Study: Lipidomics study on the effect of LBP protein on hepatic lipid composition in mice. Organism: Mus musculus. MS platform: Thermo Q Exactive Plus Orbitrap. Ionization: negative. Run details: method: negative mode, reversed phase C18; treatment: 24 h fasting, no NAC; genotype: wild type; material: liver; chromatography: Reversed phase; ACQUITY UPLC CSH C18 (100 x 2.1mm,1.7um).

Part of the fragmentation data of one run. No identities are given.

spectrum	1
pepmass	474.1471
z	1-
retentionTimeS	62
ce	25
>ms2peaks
> 438.1693=14
> 428.2941=56
> 422.0160=16
> 420.1623=32
> 408.1599=100
> 390.0578=16
> 301.2130=25
> 243.1461=16
> 243.0635=14
> 204.0293=14
> 189.0685=31
> 187.1272=18
> 186.1228=24
> 124.0066=19
> 112.9844=45
> 110.0004=12
END

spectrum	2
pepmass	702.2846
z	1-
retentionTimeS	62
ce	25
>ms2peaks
> 301.2095=5
> 158.9746=94
> 124.0062=6
> 115.9196=100
> 112.9845=6
> 100.9326=9
END

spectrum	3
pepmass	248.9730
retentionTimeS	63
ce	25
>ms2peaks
> 248.9730=100
> 212.9491=1
> 189.0566=2
> 181.0697=2
> 154.9728=2
> 135.0303=4
> 134.0459=1
> 124.0063=2
> 117.0743=1
> 117.0357=1
> 116.9276=1
> 116.0705=1
> 115.9196=2
> 112.9845=11
END

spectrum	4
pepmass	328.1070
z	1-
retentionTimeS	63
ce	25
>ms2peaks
> 301.2269=4
> 296.1969=3
> 252.2074=3
> 244.0655=7
> 191.9936=9
> 179.0551=4
> 148.0428=100
> 129.1027=3
> 129.0657=6
> 124.0062=24
> 119.0337=9
> 113.0233=5
> 101.0233=11
> 89.0233=17
END

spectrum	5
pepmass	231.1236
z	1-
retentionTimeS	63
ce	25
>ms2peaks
> 231.1233=100
> 187.9406=2
> 187.1084=1
> 115.9200=1
> 100.9324=1
> 99.9248=1
> 77.0311=1
> 75.0075=6
END

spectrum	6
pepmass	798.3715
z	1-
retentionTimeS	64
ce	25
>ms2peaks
> 586.1540=3
> 247.1287=3
> 158.9747=100
> 115.9197=95
> 100.9329=10
END

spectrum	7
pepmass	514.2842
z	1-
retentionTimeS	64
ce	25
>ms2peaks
> 514.4658=1
> 514.2838=100
END

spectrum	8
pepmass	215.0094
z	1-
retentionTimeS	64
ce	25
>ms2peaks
> 215.1273=1
> 215.0572=1
> 215.0482=1
> 215.0093=100
> 214.9600=1
END

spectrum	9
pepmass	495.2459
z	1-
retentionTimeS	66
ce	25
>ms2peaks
> 431.2320=25
> 419.2293=100
> 409.1722=11
> 301.2182=20
> 250.8347=8
> 242.1183=10
> 234.1248=25
> 197.2382=9
> 146.0603=17
> 124.0068=12
> 80.9289=8
END

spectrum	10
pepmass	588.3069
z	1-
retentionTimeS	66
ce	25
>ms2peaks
> 542.2996=100
> 357.1946=14
> 301.2166=28
> 226.8080=36
> 158.9744=23
> 115.9195=31
> 112.9850=13
END

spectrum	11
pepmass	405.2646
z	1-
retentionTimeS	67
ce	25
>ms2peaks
> 405.2644=100
> 375.1765=1
END

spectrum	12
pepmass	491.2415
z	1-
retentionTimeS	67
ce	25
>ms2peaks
> 491.2415=70
> 407.2799=100
END

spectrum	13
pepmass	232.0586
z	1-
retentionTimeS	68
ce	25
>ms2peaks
> 187.9409=16
> 175.9408=5
> 172.0395=24
> 168.0805=5
> 164.0709=100
> 164.0381=8
> 148.0428=17
> 147.0438=5
> 146.0816=3
> 144.9227=6
> 143.9509=5
> 116.9272=3
> 115.9198=10
> 99.9247=9
END

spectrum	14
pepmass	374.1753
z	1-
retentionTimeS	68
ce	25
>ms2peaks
> 374.1775=83
> 332.1645=30
> 326.1751=12
> 301.2321=7
> 298.1579=19
> 189.0695=100
> 172.0431=13
> 169.0975=51
> 147.0583=8
> 141.0655=28
END

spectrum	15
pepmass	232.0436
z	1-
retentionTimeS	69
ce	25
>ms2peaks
> 232.0428=100
> 187.9416=18
> 186.9331=3
> 175.9405=7
> 172.0396=23
> 168.0813=5
> 164.0709=100
> 164.0375=7
> 148.0428=21
> 147.0438=6
> 144.9224=5
> 143.9510=6
> 130.0862=3
> 116.9273=6
> 115.9199=11
> 99.9247=12
END

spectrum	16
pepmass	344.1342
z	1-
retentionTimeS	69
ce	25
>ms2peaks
> 301.2307=43
> 191.9932=20
> 168.0581=17
> 164.0713=100
> 124.0060=50
> 115.9193=24
> 83.0179=17
> 80.8769=20
END

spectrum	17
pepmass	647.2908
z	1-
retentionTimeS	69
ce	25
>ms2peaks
> 598.4739=80
> 471.3074=100
> 327.2977=77
> 187.2235=94
> 159.8802=82
> 156.8116=70
END

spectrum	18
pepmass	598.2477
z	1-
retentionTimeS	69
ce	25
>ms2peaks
> 514.2842=100
> 495.2299=5
> 356.1041=5
> 249.1071=5
> 229.9788=6
> 158.9748=15
> 115.9198=16
END

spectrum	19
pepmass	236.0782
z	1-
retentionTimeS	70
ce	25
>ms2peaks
> 236.0782=100
> 227.0914=1
> 227.0692=3
> 204.1057=3
> 192.1401=1
> 188.1110=16
> 164.0708=12
> 147.0443=1
> 147.0322=1
> 132.0479=23
> 124.0068=1
> 116.0531=2
> 103.9190=2
> 103.0406=1
> 79.9384=36
END

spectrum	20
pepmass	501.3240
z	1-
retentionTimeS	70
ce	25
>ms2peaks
> 501.3217=100
> 301.2354=1
> 273.8144=1
> 226.9869=1
> 112.9848=1
END

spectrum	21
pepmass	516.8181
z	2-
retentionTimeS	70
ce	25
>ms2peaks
> 590.4274=10
> 471.3044=37
> 470.2981=28
> 301.2391=12
> 280.9070=11
> 264.9351=15
> 227.3022=19
> 200.6404=9
> 180.9732=25
> 124.4331=9
> 115.0461=8
> 112.9846=100
> 100.2299=8
> 98.2849=10
> 82.5910=8
> 82.0221=8
> 75.5624=8
END

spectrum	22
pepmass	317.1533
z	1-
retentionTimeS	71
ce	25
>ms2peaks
> 285.1287=96
> 273.1867=94
> 271.0975=39
> 241.1389=100
> 226.0905=66
> 193.1342=37
> 178.0867=42
> 173.7848=22
> 140.0706=36
> 112.9848=44
> 110.9389=20
> 99.9244=21
> 89.0336=23
END

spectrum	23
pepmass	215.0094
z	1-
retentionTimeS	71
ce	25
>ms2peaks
> 215.1274=1
> 215.0582=1
> 215.0481=1
> 215.0092=100
> 214.9703=1
> 214.9608=1
END

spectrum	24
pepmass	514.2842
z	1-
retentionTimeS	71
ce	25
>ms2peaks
> 514.2842=100
> 128.5678=1
> 115.9197=1
END

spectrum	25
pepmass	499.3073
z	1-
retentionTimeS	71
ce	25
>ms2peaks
> 499.3054=100
> 124.8336=1
END

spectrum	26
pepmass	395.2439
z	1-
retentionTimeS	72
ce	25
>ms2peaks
> 395.2498=100
> 311.2231=25
> 301.2299=9
> 294.7505=6
> 277.1807=10
> 243.0605=6
> 177.0761=12
> 174.9552=8
> 168.0522=7
> 165.9786=12
> 164.8425=5
> 148.0022=7
END

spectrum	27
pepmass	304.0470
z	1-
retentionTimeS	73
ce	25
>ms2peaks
> 304.0447=83
> 301.2191=19
> 268.0251=74
> 230.9413=19
> 191.8729=15
> 168.0756=19
> 148.0213=22
> 108.9412=100
> 79.9386=37
END

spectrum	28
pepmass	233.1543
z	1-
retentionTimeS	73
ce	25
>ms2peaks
> 233.1542=100
> 188.9411=3
> 165.0741=5
> 159.0656=12
> 147.0669=10
> 135.0305=3
> 110.9454=2
> 99.9244=2
> 97.0648=4
END

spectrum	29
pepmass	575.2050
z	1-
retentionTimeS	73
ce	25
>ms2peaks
> 545.2852=33
> 491.2405=100
> 407.2794=69
> 259.8052=11
> 247.2023=12
> 222.9864=10
> 221.9416=10
> 132.0496=12
END

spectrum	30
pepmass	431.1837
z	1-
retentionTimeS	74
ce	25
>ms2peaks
> 408.3345=85
> 354.1163=85
> 301.2127=94
> 282.7054=84
> 186.8182=79
> 133.1466=93
> 111.9649=98
> 84.8895=100
> 78.0711=85
END
